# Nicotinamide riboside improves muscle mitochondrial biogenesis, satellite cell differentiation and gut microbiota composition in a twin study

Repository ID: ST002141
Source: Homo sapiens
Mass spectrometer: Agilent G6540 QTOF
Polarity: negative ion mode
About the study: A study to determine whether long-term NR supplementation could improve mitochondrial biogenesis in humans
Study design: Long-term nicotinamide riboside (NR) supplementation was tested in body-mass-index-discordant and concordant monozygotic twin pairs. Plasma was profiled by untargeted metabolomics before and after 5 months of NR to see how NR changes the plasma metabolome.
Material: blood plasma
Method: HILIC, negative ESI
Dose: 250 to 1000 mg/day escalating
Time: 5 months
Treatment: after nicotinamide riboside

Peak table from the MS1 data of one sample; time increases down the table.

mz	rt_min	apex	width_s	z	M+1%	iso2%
318.984	8.88	1.1e3	9	-	-	-
356.991	8.88	1.0e3	4	-	-	-
256.987	8.88	8.4e2	28	-	-	-
530.994	8.89	8.3e2	20	-	-	-
452.995	8.90	9.5e2	28	-	-	-
455.000	8.90	8.7e2	31	-	-	-
338.997	8.90	8.1e2	9	-	-	-
481.001	8.90	8.0e2	8	-	-	-
374.990	8.91	1.3e3	37	-	-	-
562.995	8.91	9.7e2	16	-	-	-
490.990	8.91	8.7e2	7	-	-	-
787.005	8.93	8.1e2	6	-	-	-
686.999	8.93	8.1e2	17	-	-	-
294.984	8.94	1.0e3	13	-	-	-
96.969	8.94	8.7e2	10	-	-	-
605.002	8.94	8.5e2	8	-	-	-
418.994	8.95	8.6e2	27	-	-	-
262.996	8.95	8.1e2	5	-	-	-
506.991	8.96	9.1e2	7	-	-	-
244.987	8.97	9.3e2	18	-	-	-
480.992	8.97	8.8e2	13	-	-	-
518.995	8.98	8.1e2	13	-	-	-
268.987	8.99	9.4e2	9	-	-	-
314.993	8.99	8.6e2	6	-	-	-
336.990	9.00	9.5e2	9	-	-	-
538.996	9.00	8.4e2	37	-	-	-
450.997	9.00	8.1e2	6	-	-	-
537.002	9.01	9.0e2	7	-	-	-
514.997	9.02	8.4e2	10	-	-	-
338.993	9.03	1.0e3	12	-	-	-
440.995	9.03	9.4e2	20	-	-	-
566.995	9.03	9.2e2	10	-	-	-
499.001	9.03	8.8e2	5	-	-	-
212.996	9.03	8.4e2	3	-	-	-
391.000	9.05	1.1e3	22	-	-	-
753.001	9.05	8.2e2	13	-	-	-
510.995	9.05	8.1e2	20	-	-	-
612.998	9.06	8.4e2	17	-	-	-
485.000	9.07	8.3e2	9	-	-	-
356.995	9.08	9.8e2	13	-	-	-
